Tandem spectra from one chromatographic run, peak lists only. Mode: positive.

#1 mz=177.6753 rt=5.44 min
73.0459:100,89.0587:79,69.0690:50,77.0378:45,91.0532:35,67.0535:34,79.0533:30,81.0693:30,70.0648:28,71.0849:27,62.9284:27,95.0844:26,87.0433:25,71.0491:23

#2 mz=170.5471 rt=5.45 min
73.0459:100,89.0590:89,77.0378:63,67.0530:60,91.0531:58,69.0693:49,71.0848:38,62.9281:37,81.0688:37,71.0484:34,70.0648:34,87.0430:33,79.0531:29,95.0846:28

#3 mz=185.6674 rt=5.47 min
89.0590:100,67.0538:58,81.0688:43,70.0644:42,69.0687:36,77.0380:34,91.0528:32,71.0480:32,79.0532:32,95.0843:30,73.0454:27,87.0432:27,62.9284:26,71.0850:25

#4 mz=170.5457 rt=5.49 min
89.0588:100,67.0533:47,77.0377:46,69.0690:44,70.0645:42,95.0839:42,91.0531:41,81.0688:41,62.9280:36,71.0849:34,79.0535:34,73.0459:32,119.0845:28,87.0432:27

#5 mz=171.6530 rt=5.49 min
89.0587:100,67.0531:47,91.0527:44,77.0377:43,81.0687:41,69.0694:41,62.9283:36,70.0645:34,87.0431:34,79.0531:30,71.0846:29,73.0280:26,105.0687:23,95.0848:23

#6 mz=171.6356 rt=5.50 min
89.0503:100,67.0468:60,77.0301:51,81.0611:49,91.0447:48,79.0460:44,62.9222:43,71.0778:36,69.0625:34,105.0581:33,70.0583:32,93.0597:31,71.0421:31,95.0753:31

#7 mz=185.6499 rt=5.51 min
89.0498:100,77.0306:48,67.0474:45,81.0612:39,91.0445:38,69.0625:36,70.0575:35,71.0780:34,95.0742:34,87.0345:30,79.0458:28,71.0413:27,73.0384:26,62.9220:23

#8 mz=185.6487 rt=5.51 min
89.0501:100,81.0607:40,67.0472:39,77.0302:34,70.0579:34,91.0441:31,69.0623:30,79.0459:29,95.0750:28,62.9216:28,87.0344:25,71.0411:24,133.0726:21,88.0660:19

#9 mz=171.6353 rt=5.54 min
89.0504:100,67.0470:51,77.0303:48,81.0611:47,70.0577:39,69.0619:37,79.0454:35,71.0778:33,95.0752:32,91.0447:30,119.0724:28,62.9225:26,87.0354:22,73.0207:22

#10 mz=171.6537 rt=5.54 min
89.0589:100,67.0534:39,69.0691:38,77.0380:38,70.0646:35,81.0686:31,71.0846:31,91.0530:31,87.0430:28,95.0844:28,79.0533:26,73.0456:25,62.9282:25,133.0852:23

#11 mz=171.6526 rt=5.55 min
89.0587:100,67.0533:60,70.0646:53,71.0851:50,77.0379:44,69.0694:41,91.0530:41,62.9282:40,81.0686:35,79.0531:35,73.0460:33,95.0841:31,87.0437:31,71.0485:30

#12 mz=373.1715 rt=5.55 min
89.0591:100,77.0375:51,67.0533:46,69.0688:44,62.9281:41,81.0685:40,95.0849:36,71.0849:36,79.0537:34,70.0647:32,91.0535:31,83.0851:29,87.0427:27,133.0852:25

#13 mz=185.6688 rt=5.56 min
89.0585:100,67.0535:51,69.0688:40,91.0533:38,77.0383:37,71.0849:36,70.0651:31,62.9286:31,81.0689:27,79.0535:26,73.0279:26,73.0458:22,65.0373:22,95.0840:19

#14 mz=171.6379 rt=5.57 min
89.0513:100,67.0476:48,77.0309:46,69.0632:45,70.0582:43,62.9227:41,71.0786:40,91.0450:37,81.0616:36,79.0465:32,71.0425:27,87.0356:25,73.0395:24,119.0739:24

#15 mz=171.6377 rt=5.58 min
89.0508:100,67.0470:52,71.0781:46,91.0446:42,69.0631:41,81.0614:41,70.0578:39,77.0311:37,79.0463:36,62.9224:34,95.0760:34,87.0351:30,93.0604:28,73.0395:27

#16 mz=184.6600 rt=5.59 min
89.0588:100,67.0539:48,77.0377:44,71.0846:42,69.0690:41,91.0532:41,70.0644:40,62.9283:38,95.0843:37,81.0690:35,87.0432:31,71.0481:29,64.9264:23,73.0273:23

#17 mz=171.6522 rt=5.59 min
89.0589:100,91.0535:38,67.0538:37,70.0646:37,69.0690:37,95.0848:33,77.0376:32,87.0428:31,71.0844:30,81.0692:30,62.9278:30,73.0277:27,79.0538:27,83.0845:26

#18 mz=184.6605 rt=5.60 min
89.0586:100,67.0535:52,62.9281:52,69.0686:51,77.0376:42,81.0687:41,91.0534:41,70.0642:41,87.0430:39,95.0845:35,71.0840:34,119.0840:32,73.0276:31,79.0531:29

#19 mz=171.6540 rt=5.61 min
89.0590:100,67.0534:51,81.0695:45,71.0845:43,77.0380:40,91.0530:39,70.0650:39,95.0844:37,62.9283:34,69.0685:31,133.0847:28,87.0435:28,79.0528:25,71.0483:24

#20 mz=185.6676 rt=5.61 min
89.0592:100,67.0533:47,77.0381:42,91.0534:42,71.0849:40,95.0845:38,81.0694:36,79.0529:36,70.0645:33,62.9282:32,87.0431:31,69.0692:27,93.0684:25,71.0484:24

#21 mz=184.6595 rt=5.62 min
89.0587:100,67.0537:55,71.0849:49,69.0693:45,81.0694:40,77.0371:38,91.0528:38,62.9276:34,70.0647:32,95.0845:29,87.0432:29,79.0535:24,73.0272:23,71.0490:23

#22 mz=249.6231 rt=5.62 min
89.0588:100,70.0644:57,67.0533:55,71.0849:46,81.0691:43,62.9281:41,69.0691:39,91.0533:39,77.0372:39,79.0533:35,71.0484:31,87.0433:30,133.0840:28,109.0992:25

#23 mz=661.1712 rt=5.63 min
89.0588:100,67.0534:41,77.0374:40,71.0849:36,81.0684:33,62.9283:31,87.0431:31,91.0532:30,70.0642:30,69.0687:29,95.0840:28,71.0486:25,93.0686:23,79.0538:22

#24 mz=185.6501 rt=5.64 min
89.0505:100,71.0783:53,67.0470:44,70.0581:42,77.0307:38,91.0445:36,81.0613:36,69.0627:35,62.9224:34,95.0757:28,87.0349:26,79.0457:24,83.0763:23,85.0927:22

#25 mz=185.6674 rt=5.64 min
89.0588:100,77.0377:43,67.0530:41,81.0685:40,71.0849:39,70.0647:38,69.0691:38,95.0845:37,62.9285:36,91.0529:33,87.0438:32,71.0486:31,133.0853:23,73.0274:23

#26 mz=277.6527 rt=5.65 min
89.0586:100,70.0644:42,71.0847:40,67.0532:40,81.0689:39,69.0689:35,77.0374:35,91.0534:34,62.9282:34,95.0845:30,79.0532:29,73.0280:28,87.0433:26,88.0747:25

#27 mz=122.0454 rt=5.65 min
89.0499:100,77.0299:47,67.0469:40,69.0619:39,70.0574:38,71.0780:34,62.9221:34,91.0442:32,81.0603:31,95.0745:30,88.0658:28,71.0412:25,79.0456:23,93.0599:22

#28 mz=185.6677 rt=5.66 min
89.0589:100,71.0851:48,70.0642:44,77.0374:38,67.0534:37,81.0685:36,69.0694:35,62.9286:32,79.0531:31,91.0531:28,87.0430:25,93.0687:23,88.0737:23,95.0846:22

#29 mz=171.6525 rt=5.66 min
89.0585:100,77.0377:45,62.9283:44,71.0848:43,91.0531:39,70.0645:39,67.0538:38,69.0691:36,95.0846:33,81.0684:31,93.0694:28,73.0270:27,71.0480:25,87.0431:24

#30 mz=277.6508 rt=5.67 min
89.0589:100,70.0641:48,67.0534:45,77.0379:41,71.0851:34,62.9282:31,91.0529:31,87.0432:31,69.0696:31,95.0842:31,81.0684:27,93.0682:25,88.0746:24,73.0279:24

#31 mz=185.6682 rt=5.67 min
89.0588:100,77.0376:42,67.0536:37,62.9284:36,91.0533:36,71.0844:35,81.0689:32,70.0645:28,69.0689:26,119.0835:25,95.0843:25,71.0482:25,79.0529:24,87.0430:22

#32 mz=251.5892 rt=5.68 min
89.0501:100,71.0779:50,91.0440:41,67.0466:41,77.0301:40,70.0578:37,69.0619:36,79.0461:34,62.9223:34,81.0615:33,87.0346:32,95.0754:30,119.0724:28,73.0207:24

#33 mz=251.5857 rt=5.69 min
89.0498:100,91.0445:50,77.0300:42,69.0621:36,71.0775:36,62.9222:35,81.0610:34,73.0210:32,79.0454:32,70.0574:31,67.0467:29,87.0348:26,93.0596:26,133.0722:26

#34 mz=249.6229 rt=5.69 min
89.0589:100,91.0534:72,71.0849:70,77.0378:57,67.0532:53,62.9284:47,95.0844:41,81.0694:39,70.0641:38,79.0535:38,69.0692:36,71.0479:31,85.0998:29,87.0435:28

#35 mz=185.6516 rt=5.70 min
89.0502:100,91.0448:73,71.0782:57,67.0468:46,70.0581:43,81.0611:41,69.0627:40,62.9219:34,77.0300:34,71.0418:33,95.0756:32,79.0458:32,73.0201:28,88.0665:27

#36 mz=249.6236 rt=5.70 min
89.0589:100,91.0531:79,67.0532:46,81.0686:38,69.0690:37,77.0379:37,62.9283:36,71.0851:36,70.0645:32,79.0531:27,71.0481:26,95.0842:24,87.0434:23,83.0849:22

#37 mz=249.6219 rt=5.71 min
91.0537:100,89.0592:98,71.0847:69,67.0535:60,77.0376:46,69.0691:43,81.0693:36,95.0846:36,79.0535:35,62.9281:32,71.0483:31,70.0642:30,65.0380:27,87.0432:27

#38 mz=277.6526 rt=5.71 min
89.0588:100,91.0530:85,71.0847:61,67.0532:61,77.0377:48,95.0844:38,81.0687:35,62.9282:34,70.0640:34,87.0431:31,73.0276:31,85.1007:29,69.0689:27,79.0535:26

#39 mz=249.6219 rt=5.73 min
71.0850:100,89.0589:99,91.0532:56,67.0534:54,69.0688:51,81.0688:45,85.1006:41,77.0376:34,79.0534:33,95.0848:33,62.9281:32,73.0272:31,87.0432:30,70.0645:28

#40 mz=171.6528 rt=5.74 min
89.0589:100,71.0850:99,69.0691:56,67.0534:52,91.0533:52,81.0688:49,95.0846:45,77.0378:44,85.1002:36,71.0483:35,79.0537:33,62.9283:33,73.0281:33,87.0428:32

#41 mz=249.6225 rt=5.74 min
89.0586:100,71.0847:83,69.0693:52,67.0535:52,81.0691:49,91.0531:44,77.0377:42,62.9278:39,85.1000:34,95.0845:33,73.0273:31,79.0535:30,87.0426:28,65.0378:27

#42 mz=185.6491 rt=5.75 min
89.0499:100,71.0778:83,67.0468:59,81.0603:45,62.9218:45,77.0299:43,91.0438:43,95.0750:38,69.0620:37,70.0578:36,87.0345:35,83.0764:29,73.0199:26,71.0417:25

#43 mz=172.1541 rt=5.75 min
89.0588:100,71.0848:73,69.0692:45,67.0533:44,81.0691:43,91.0532:37,77.0380:35,95.0847:34,70.0645:29,85.1003:29,83.0849:27,79.0532:26,73.0275:26,62.9282:25

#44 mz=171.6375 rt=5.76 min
89.0503:100,71.0781:54,69.0625:39,77.0306:36,91.0452:35,67.0474:35,62.9226:32,81.0616:32,73.0210:29,70.0580:28,79.0458:28,85.0925:27,95.0761:26,133.0717:24

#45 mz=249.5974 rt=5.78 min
89.0499:100,67.0466:35,133.0715:35,71.0778:33,69.0625:31,91.0441:30,70.0572:30,95.0748:30,77.0302:27,81.0610:25,62.9219:24,73.0387:22,71.0405:22,83.0762:21

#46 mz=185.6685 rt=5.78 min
89.0590:100,71.0850:27,91.0529:27,62.9282:25,69.0691:25,133.0849:24,81.0687:24,67.0533:23,77.0374:22,73.0458:21,70.0645:21,73.0279:21,87.0433:19,95.0842:19

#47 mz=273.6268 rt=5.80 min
89.0588:100,71.0847:25,133.0847:24,77.0377:19,73.0458:19,207.0308:19,73.0277:18,70.0645:18,62.9281:18,67.0537:17,91.0533:17,87.0429:16,81.0692:16,69.0692:16

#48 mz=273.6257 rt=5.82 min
89.0589:100,60.0804:22,133.0847:20,71.0846:19,69.0696:18,67.0537:17,62.9282:17,70.0648:16,77.0378:16,95.0843:15,91.0536:14,81.0690:13,87.0429:13,73.0278:13

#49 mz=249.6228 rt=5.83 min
89.0590:100,60.0802:36,133.0851:22,71.0845:20,67.0536:18,77.0378:16,69.0686:15,81.0693:14,87.0430:14,91.0534:13,62.9280:12,73.0455:11,79.0532:11,73.0276:11

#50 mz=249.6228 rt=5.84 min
89.0590:100,60.0802:29,133.0844:23,67.0533:22,71.0850:19,69.0693:17,81.0693:16,87.0433:15,77.0378:15,91.0534:13,71.0483:12,62.9285:12,95.0846:11,109.1000:10

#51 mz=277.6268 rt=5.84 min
89.0504:100,60.0744:24,71.0779:17,67.0472:16,133.0719:16,69.0623:14,81.0609:13,87.0350:12,73.0386:11,77.0299:11,109.0889:10,79.0456:10,83.0763:10,91.0449:9

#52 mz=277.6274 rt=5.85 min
89.0505:100,60.0746:19,133.0730:16,67.0469:16,71.0779:14,69.0621:14,77.0305:14,81.0615:13,87.0347:10,73.0386:10,95.0758:10,109.0899:10,79.0460:10,91.0448:9

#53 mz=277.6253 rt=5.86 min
89.0504:100,133.0721:16,69.0626:16,67.0467:15,87.0348:14,71.0780:12,81.0612:11,60.0742:11,77.0306:10,95.0753:9,73.0386:8,70.0580:8,109.0891:8,62.9218:8

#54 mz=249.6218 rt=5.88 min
89.0589:100,69.0687:17,71.0851:17,133.0851:15,83.0845:13,95.0841:12,81.0692:12,67.0532:12,87.0434:11,77.0377:9,73.0278:9,62.9283:9,79.0536:7,71.0483:7

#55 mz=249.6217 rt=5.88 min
89.0590:100,69.0693:27,67.0533:17,71.0850:17,133.0849:15,81.0689:12,87.0430:12,91.0534:11,83.0845:11,77.0379:11,95.0847:10,62.9282:9,70.0650:9,73.0274:9

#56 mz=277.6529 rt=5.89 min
89.0589:100,69.0690:21,71.0847:19,67.0533:14,133.0850:14,81.0687:13,95.0846:12,73.0282:11,87.0433:11,62.9280:11,91.0537:10,83.0845:9,109.0996:8,77.0376:8

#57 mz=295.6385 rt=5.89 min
89.0590:100,71.0852:20,69.0692:19,67.0534:16,133.0841:15,81.0687:14,87.0428:12,83.0851:12,95.0842:12,70.0647:10,91.0532:10,62.9284:10,77.0378:10,73.0280:10

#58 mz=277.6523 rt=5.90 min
89.0590:100,67.0536:20,69.0691:18,71.0843:17,133.0849:15,81.0692:12,73.0277:11,62.9287:11,91.0536:11,87.0432:10,83.0846:10,77.0381:9,95.0843:9,79.0533:9

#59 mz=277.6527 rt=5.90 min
89.0591:100,71.0849:17,69.0691:16,87.0434:14,67.0534:13,133.0850:12,81.0689:12,73.0275:12,95.0847:11,77.0378:11,91.0533:11,70.0641:9,100.1107:9,62.9282:8

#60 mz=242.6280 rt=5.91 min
89.0589:100,69.0693:19,67.0536:19,71.0849:16,133.0849:15,100.1114:15,81.0687:13,70.0643:13,73.0279:12,91.0531:11,87.0431:11,79.0534:11,62.9281:10,95.0847:10

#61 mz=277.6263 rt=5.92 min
89.0503:100,71.0780:24,100.1011:18,69.0620:17,67.0469:16,133.0717:16,81.0617:15,70.0582:14,73.0203:14,77.0302:13,91.0442:13,87.0349:13,62.9217:12,85.0919:11

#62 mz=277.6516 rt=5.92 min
89.0589:100,71.0851:22,67.0533:21,69.0689:17,100.1109:16,133.0854:14,81.0690:14,73.0275:13,77.0380:12,87.0431:12,70.0651:11,62.9282:10,95.0842:10,73.0460:10

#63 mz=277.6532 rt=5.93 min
89.0586:100,71.0848:25,69.0694:21,77.0380:20,67.0535:17,73.0460:15,87.0428:15,81.0695:14,73.0275:14,70.0646:14,133.0846:14,62.9285:13,100.1108:13,95.0844:13

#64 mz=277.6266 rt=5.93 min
89.0508:100,67.0474:26,73.0393:25,71.0782:24,69.0628:21,77.0309:20,100.1021:19,133.0730:18,87.0351:14,95.0759:14,85.0931:14,81.0614:14,79.0459:13,73.0210:13

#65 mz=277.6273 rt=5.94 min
89.0507:100,73.0395:36,71.0784:26,69.0629:24,67.0474:23,77.0312:19,207.0119:19,91.0455:17,81.0620:17,133.0729:17,79.0463:15,73.0211:15,95.0761:14,62.9227:14

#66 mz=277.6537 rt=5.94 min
89.0590:100,73.0459:40,69.0690:29,71.0847:26,81.0695:24,77.0380:23,95.0845:22,67.0533:21,133.0843:19,207.0305:19,79.0530:16,62.9282:16,70.0646:16,85.1005:15

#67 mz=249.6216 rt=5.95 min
89.0589:100,73.0460:41,71.0848:40,67.0534:26,207.0311:24,77.0378:23,69.0692:23,133.0853:21,81.0685:21,87.0428:19,119.0845:17,79.0531:17,70.0647:17,91.0533:16

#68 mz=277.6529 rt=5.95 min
89.0589:100,73.0459:35,71.0848:33,119.0846:27,67.0537:26,69.0692:24,77.0381:23,207.0302:19,87.0432:18,81.0689:18,133.0851:15,95.0845:15,79.0536:15,85.1002:15

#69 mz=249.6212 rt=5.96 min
89.0589:100,119.0841:56,73.0460:37,71.0848:34,69.0693:26,67.0532:25,77.0379:22,133.0844:21,81.0691:21,62.9278:18,95.0842:18,91.0530:18,207.0307:16,79.0532:15

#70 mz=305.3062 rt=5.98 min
89.0508:100,119.0735:66,71.0782:33,69.0630:26,67.0473:26,133.0722:25,81.0611:25,77.0310:23,133.0514:23,91.0452:21,87.0354:21,70.0581:19,73.0210:17,73.0392:16

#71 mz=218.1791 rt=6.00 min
89.0591:100,71.0847:44,119.0841:33,69.0690:30,67.0534:29,81.0688:25,77.0376:19,91.0532:18,133.0840:18,95.0846:16,62.9281:16,70.0646:15,85.0998:15,79.0534:15

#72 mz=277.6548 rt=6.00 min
89.0590:100,71.0847:36,67.0535:35,69.0692:28,81.0687:25,95.0844:24,119.0837:22,133.0844:20,77.0380:18,91.0532:18,85.1003:17,70.0645:17,83.0846:16,71.0487:15

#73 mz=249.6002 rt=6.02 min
89.0507:100,71.0785:44,69.0630:37,67.0474:34,81.0615:25,95.0758:24,91.0448:20,77.0308:19,133.0725:18,85.0925:18,87.0353:18,73.0210:18,83.0769:18,70.0584:17

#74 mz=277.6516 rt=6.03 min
89.0590:100,71.0850:43,69.0693:30,67.0535:29,81.0692:28,95.0846:20,87.0429:19,91.0532:17,62.9283:16,85.1004:16,133.0858:16,77.0376:16,83.0844:15,79.0536:14

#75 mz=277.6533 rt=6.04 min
89.0590:100,71.0847:44,69.0690:28,67.0536:27,91.0532:22,133.0850:19,81.0692:18,62.9283:17,95.0845:17,85.0997:17,87.0429:15,79.0535:14,83.0851:14,77.0376:14

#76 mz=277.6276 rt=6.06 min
89.0511:100,71.0783:47,69.0629:27,67.0480:22,81.0615:22,85.0927:19,77.0308:17,62.9225:17,83.0776:16,133.0731:16,95.0760:16,70.0587:15,91.0452:15,73.0213:14

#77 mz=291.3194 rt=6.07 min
89.0590:100,71.0849:49,69.0693:32,67.0536:28,133.0849:24,95.0848:24,81.0692:22,70.0649:21,73.0277:20,91.0536:19,62.9282:19,85.1006:18,77.0380:18,87.0429:14

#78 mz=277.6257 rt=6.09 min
89.0500:100,71.0778:48,69.0626:30,81.0606:28,70.0579:27,67.0469:26,95.0748:24,133.0721:23,85.0918:19,91.0449:19,79.0459:19,62.9225:19,87.0347:19,83.0764:18

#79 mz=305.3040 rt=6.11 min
89.0503:100,71.0775:40,67.0466:30,73.0385:29,69.0627:28,95.0754:24,81.0615:23,62.9219:22,87.0345:21,133.0717:21,77.0299:20,79.0457:19,73.0205:17,91.0446:16

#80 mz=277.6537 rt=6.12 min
89.0590:100,71.0848:49,69.0693:35,67.0537:31,81.0690:30,95.0844:28,73.0460:27,71.0482:23,91.0536:22,77.0380:21,87.0430:20,133.0856:20,85.1008:18,70.0648:18

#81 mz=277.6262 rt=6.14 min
60.0382:100,89.0505:94,71.0782:36,67.0474:26,69.0627:25,133.0732:25,77.0309:24,81.0616:23,70.0586:23,95.0755:21,62.9222:21,87.0353:20,71.0412:18,91.0446:17

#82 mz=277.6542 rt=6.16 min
60.0439:100,89.0589:82,70.0645:42,71.0847:30,88.0750:23,133.0845:22,69.0693:20,67.0537:20,77.0376:18,95.0845:17,81.0686:17,62.9282:17,71.0488:14,91.0534:14

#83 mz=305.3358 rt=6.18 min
89.0590:100,70.0649:57,60.0437:49,71.0850:32,88.0748:29,133.0849:24,67.0535:19,69.0687:18,77.0376:17,81.0689:16,85.1004:15,87.0436:15,95.0845:14,91.0539:14

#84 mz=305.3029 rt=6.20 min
89.0503:100,71.0780:25,133.0721:25,70.0576:23,67.0471:21,60.0379:19,73.0389:19,81.0609:18,87.0350:16,69.0624:15,77.0305:14,95.0752:14,91.0449:13,88.0665:13

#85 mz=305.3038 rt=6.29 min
89.0502:100,133.0717:15,73.0389:15,71.0777:12,87.0348:9,69.0626:8,62.9220:7,91.0452:7,67.0468:7,77.0304:6,85.0919:6,81.0610:6,95.0754:6,73.0204:5

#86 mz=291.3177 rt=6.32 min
89.0589:100,133.0848:17,71.0847:13,77.0380:10,87.0432:9,69.0689:9,81.0689:8,67.0530:8,73.0461:7,91.0536:7,95.0843:7,70.0647:6,79.0536:6,73.0277:6

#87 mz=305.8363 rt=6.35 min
89.0591:100,71.0844:16,133.0848:13,67.0532:12,69.0692:12,81.0689:11,87.0429:10,95.0837:10,77.0375:9,91.0534:9,62.9281:9,73.0457:8,85.1002:8,283.2610:7

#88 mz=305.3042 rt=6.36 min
89.0502:100,71.0776:21,69.0625:14,133.0719:13,87.0348:12,67.0471:11,73.0386:10,81.0606:10,70.0575:10,91.0439:10,95.0748:9,62.9223:9,77.0301:8,85.0914:8

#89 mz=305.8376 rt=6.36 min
89.0590:100,71.0849:21,67.0533:14,133.0848:14,69.0691:13,87.0426:12,85.1003:11,95.0847:11,77.0375:11,81.0689:10,73.0458:10,91.0527:9,73.0277:9,109.1001:9

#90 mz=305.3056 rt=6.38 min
89.0510:100,71.0784:24,81.0617:17,133.0731:17,95.0759:17,67.0475:16,69.0631:16,73.0392:16,91.0449:14,87.0352:12,62.9225:11,77.0304:11,71.0421:11,283.2361:10

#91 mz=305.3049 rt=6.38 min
89.0504:100,71.0779:25,95.0753:19,69.0626:16,133.0725:16,91.0445:15,67.0474:15,73.0388:13,77.0307:13,62.9221:13,81.0616:12,87.0349:12,83.0767:11,109.0899:11

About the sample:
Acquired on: 6540 Q-TOF LC/MS
Preparation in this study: Purified toxin standards analysed by reverse-phase LC-MS/MS on an Agilent 6540 Q-TOF.
Material: maitotoxin-3
Run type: standard
Project: MetaboLights MTBLS599 - GNPS Marine toxins spectral database for dereplication purpose
Tags: GNPS Metabolomics MetaboLights
Repository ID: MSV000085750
